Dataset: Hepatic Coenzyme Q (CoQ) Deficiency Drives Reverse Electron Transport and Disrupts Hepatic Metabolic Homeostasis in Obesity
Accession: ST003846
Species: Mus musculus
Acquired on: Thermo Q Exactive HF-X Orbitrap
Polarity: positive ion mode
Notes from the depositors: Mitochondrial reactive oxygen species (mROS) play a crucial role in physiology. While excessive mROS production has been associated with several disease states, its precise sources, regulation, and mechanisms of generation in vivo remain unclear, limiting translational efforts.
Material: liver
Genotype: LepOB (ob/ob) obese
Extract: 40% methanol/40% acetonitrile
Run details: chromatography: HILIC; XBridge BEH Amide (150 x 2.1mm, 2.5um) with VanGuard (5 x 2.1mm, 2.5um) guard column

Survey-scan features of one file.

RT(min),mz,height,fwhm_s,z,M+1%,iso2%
5.54,617.091,3.0e4,6,-,-,-
5.54,483.063,3.0e4,10,-,-,-
5.54,242.054,2.6e4,19,-,-,-
5.54,189.074,2.5e4,18,-,-,-
5.54,334.137,2.5e4,14,-,-,-
5.54,145.014,2.2e4,22,-,-,-
5.54,330.137,2.2e4,54,-,-,-
5.54,380.108,2.2e4,6,-,-,-
5.54,205.170,2.2e4,27,-,-,-
5.54,287.092,2.1e4,14,-,-,-
5.54,236.916,2.1e4,25,-,-,-
5.54,154.947,2.0e4,19,-,-,-
5.54,163.123,1.9e4,28,-,-,-
5.54,199.101,1.7e4,22,-,-,-
5.54,303.087,1.6e4,12,-,-,-
5.54,222.074,1.6e4,9,-,-,-
5.54,112.087,1.5e4,31,-,-,-
5.56,164.007,1.4e5,16,-,-,-
5.56,421.063,1.2e5,13,1,15,-
5.56,177.139,1.1e5,35,-,-,-
5.56,361.042,1.0e5,16,-,-,-
5.56,152.071,7.3e4,28,-,-,-
5.56,113.108,6.8e4,37,-,-,-
5.56,119.118,6.0e4,7,-,-,-
5.56,132.102,5.3e4,8,-,-,-
5.56,143.082,5.1e4,5,-,-,-
5.56,152.949,5.0e4,17,-,-,-
5.56,443.045,4.8e4,14,-,-,-
5.56,437.028,4.5e4,13,-,-,-
5.56,263.074,3.8e4,14,-,-,-
5.56,231.084,3.5e4,28,-,-,-
5.56,284.964,3.5e4,16,-,-,-
5.56,165.064,2.9e4,5,-,-,-
5.56,194.079,2.6e4,18,-,-,-
5.56,122.981,1.8e4,12,-,-,-
5.56,247.017,1.7e4,12,-,-,-
5.56,292.127,1.6e4,9,-,-,-
5.56,503.066,1.6e4,8,-,-,-
5.58,202.961,1.0e5,19,-,-,-
5.58,288.087,7.4e4,17,-,-,-
5.58,383.024,6.9e4,17,-,-,-
5.58,323.003,6.7e4,19,-,-,-
5.58,252.940,5.7e4,21,-,-,-
5.58,435.120,4.7e4,7,-,-,-
5.58,145.979,4.3e4,25,-,-,-
5.58,220.118,3.4e4,5,-,-,-
5.58,147.978,2.4e4,26,-,-,-
5.58,457.161,2.0e4,13,-,-,-
5.58,308.925,1.9e4,16,-,-,-
5.58,118.123,1.8e4,35,-,-,-
5.58,113.060,1.7e4,25,-,-,-
5.58,150.113,1.6e4,23,-,-,-
5.58,381.298,1.6e4,8,-,-,-
5.61,155.043,1.3e5,5,-,-,-
5.61,210.899,3.7e4,16,-,-,-
5.61,398.989,2.8e4,17,-,-,-
5.61,148.097,2.4e4,9,-,-,-
5.61,278.947,2.4e4,18,-,-,-
5.61,276.940,2.0e4,8,-,-,-
5.61,157.134,1.9e4,20,-,-,-
5.63,106.087,1.0e5,7,-,-,-
5.63,182.026,2.8e4,20,-,-,-
5.63,174.113,2.6e4,9,-,-,-
5.63,298.187,2.4e4,20,-,-,-
5.63,264.986,1.9e4,12,-,-,-
5.63,403.233,1.6e4,18,-,-,-
5.63,257.976,1.6e4,15,-,-,-
5.65,199.039,1.3e5,47,-,-,-
5.65,214.039,1.2e5,7,-,-,-
5.65,70.066,1.1e5,8,-,-,-
5.65,274.975,6.6e4,41,-,-,-
5.65,236.021,5.8e4,7,-,-,-
5.65,318.024,5.5e4,7,-,-,-
5.65,195.018,3.7e4,16,-,-,-
5.65,462.959,3.2e4,14,-,-,-
5.65,444.932,2.9e4,12,-,-,-
5.65,223.009,2.2e4,14,-,-,-
5.65,136.062,1.9e4,22,-,-,-
5.65,254.031,1.9e4,5,-,-,-
5.65,232.965,1.8e4,12,-,-,-
5.65,242.038,1.7e4,7,-,-,-
5.67,142.035,6.2e4,19,-,-,-
5.67,214.954,4.7e4,15,-,-,-
5.67,304.970,4.2e4,14,-,-,-
5.67,105.996,3.8e4,18,-,-,-
5.67,154.134,2.5e4,20,-,-,-
5.67,162.113,2.2e4,7,-,-,-
5.67,199.949,2.0e4,18,-,-,-
5.67,395.196,1.8e4,5,-,-,-
5.67,222.967,1.7e4,14,-,-,-
5.70,268.052,1.8e5,7,-,-,-
5.70,116.986,8.7e4,44,-,-,-
5.70,274.060,7.5e4,7,-,-,-
5.70,292.017,4.0e4,8,-,-,-
5.70,350.046,3.8e4,4,-,-,-
5.70,226.165,3.3e4,6,-,-,-
5.70,296.042,2.9e4,5,-,-,-
5.70,177.981,2.4e4,50,-,-,-
5.70,222.055,2.3e4,42,-,-,-
5.70,247.004,2.1e4,14,-,-,-
5.70,294.016,1.9e4,8,-,-,-
5.70,157.097,1.8e4,5,-,-,-
5.70,187.945,1.8e4,20,-,-,-
5.70,182.165,1.6e4,15,-,-,-
5.72,302.974,1.6e5,14,-,-,-
5.72,268.999,1.2e5,14,-,-,-
5.72,176.023,5.5e4,17,-,-,-
5.72,182.026,2.4e4,13,-,-,-
5.72,345.988,1.9e4,15,-,-,-
5.72,339.963,1.8e4,12,-,-,-
5.72,318.900,1.8e4,10,-,-,-
5.72,214.112,1.7e4,8,-,-,-
5.72,80.989,1.6e4,21,-,-,-
5.74,255.981,6.7e4,15,-,-,-
5.74,127.050,6.0e4,7,-,-,-
5.74,380.956,6.0e4,15,-,-,-
5.74,162.969,5.9e4,41,-,-,-
5.74,378.960,5.4e4,12,-,-,-
5.74,140.997,4.4e4,15,-,-,-
5.74,338.945,3.2e4,14,-,-,-
5.74,134.118,2.8e4,8,-,-,-
5.74,136.074,2.1e4,10,-,-,-
5.74,374.858,2.1e4,13,-,-,-
5.74,414.931,1.9e4,10,-,-,-
5.74,256.942,1.8e4,10,-,-,-
5.74,408.938,1.7e4,10,-,-,-
5.74,178.961,1.5e4,8,-,-,-
5.74,296.918,1.5e4,10,-,-,-
5.74,81.045,1.5e4,7,-,-,-
5.77,244.932,1.3e5,14,-,-,-
5.77,286.943,9.6e4,16,-,-,-
5.77,175.985,7.0e4,41,-,-,-
5.77,120.081,6.7e4,33,-,-,-
5.77,310.904,6.5e4,12,-,-,-
5.77,179.995,5.7e4,14,-,-,-
5.77,362.929,5.4e4,14,-,-,-
5.77,226.988,5.0e4,14,-,-,-
5.77,326.935,4.7e4,12,-,-,-
5.77,280.954,4.5e4,15,-,-,-
5.77,175.001,3.4e4,47,-,-,-
5.77,386.890,3.2e4,10,-,-,-
5.77,278.908,3.1e4,7,-,-,-
5.77,213.970,3.1e4,14,-,-,-
5.77,263.977,3.0e4,12,-,-,-
5.77,416.111,2.8e4,6,-,-,-
5.77,179.118,2.3e4,35,-,-,-
5.77,384.977,2.2e4,11,-,-,-
5.77,241.100,2.2e4,40,-,-,-
5.77,257.960,1.8e4,10,-,-,-
5.77,298.936,1.7e4,10,-,-,-
5.77,420.949,1.6e4,5,-,-,-
5.79,200.997,1.6e5,66,1,9,-
5.79,188.007,1.5e5,6,-,-,-
5.79,131.962,1.2e5,6,-,-,-
5.79,204.940,1.1e5,12,-,-,-
5.79,202.922,1.1e5,12,-,-,-
5.79,296.957,1.0e5,14,-,-,-
5.79,420.971,8.0e4,15,-,-,-
5.79,237.911,7.9e4,8,-,-,-
5.79,168.946,7.2e4,16,-,-,-
5.79,162.929,7.2e4,12,-,-,-
5.79,268.893,6.5e4,11,-,-,-
5.79,254.071,6.4e4,6,-,-,-
5.79,154.005,6.4e4,48,-,-,-
5.79,96.958,5.6e4,14,-,-,-
5.79,181.974,5.0e4,14,-,-,-
5.79,426.988,4.7e4,14,-,-,-
5.79,320.918,4.6e4,12,-,-,-
5.79,145.979,3.8e4,6,-,-,-
5.79,176.983,3.4e4,41,-,-,-
5.79,162.006,3.3e4,22,-,-,-
5.79,344.880,3.2e4,8,-,-,-
5.79,402.921,3.1e4,11,-,-,-
5.79,256.070,3.1e4,6,-,-,-
5.79,172.944,2.9e4,14,-,-,-
5.79,281.952,2.7e4,14,-,-,-
5.79,164.967,2.7e4,30,-,-,-
5.79,156.979,2.6e4,14,-,-,-
5.79,308.886,1.8e4,10,-,-,-
5.79,175.083,1.8e4,41,-,-,-
5.79,130.933,1.7e4,11,-,-,-
5.79,171.960,1.6e4,10,-,-,-
5.79,297.952,1.5e4,6,-,-,-
5.81,225.207,8.6e4,52,-,-,-
5.81,133.960,6.6e4,6,-,-,-
5.81,166.086,4.4e4,6,-,-,-
5.81,200.005,3.2e4,62,-,-,-
5.81,161.165,3.2e4,76,-,-,-
5.81,183.033,1.9e4,46,-,-,-
5.81,420.332,1.9e4,24,-,-,-
5.84,201.117,1.1e5,7,-,-,-
5.84,228.080,9.6e4,5,-,-,-
5.84,318.948,8.8e4,6,-,-,-
5.84,176.128,2.6e4,8,-,-,-
5.86,305.045,1.8e5,4,-,-,-
5.86,284.060,1.5e5,5,-,-,-
5.86,280.106,4.5e4,13,-,-,-
5.88,366.161,1.4e5,13,1,13,-
5.88,496.901,1.3e5,6,-,-,-
5.88,409.272,7.7e4,10,-,-,-
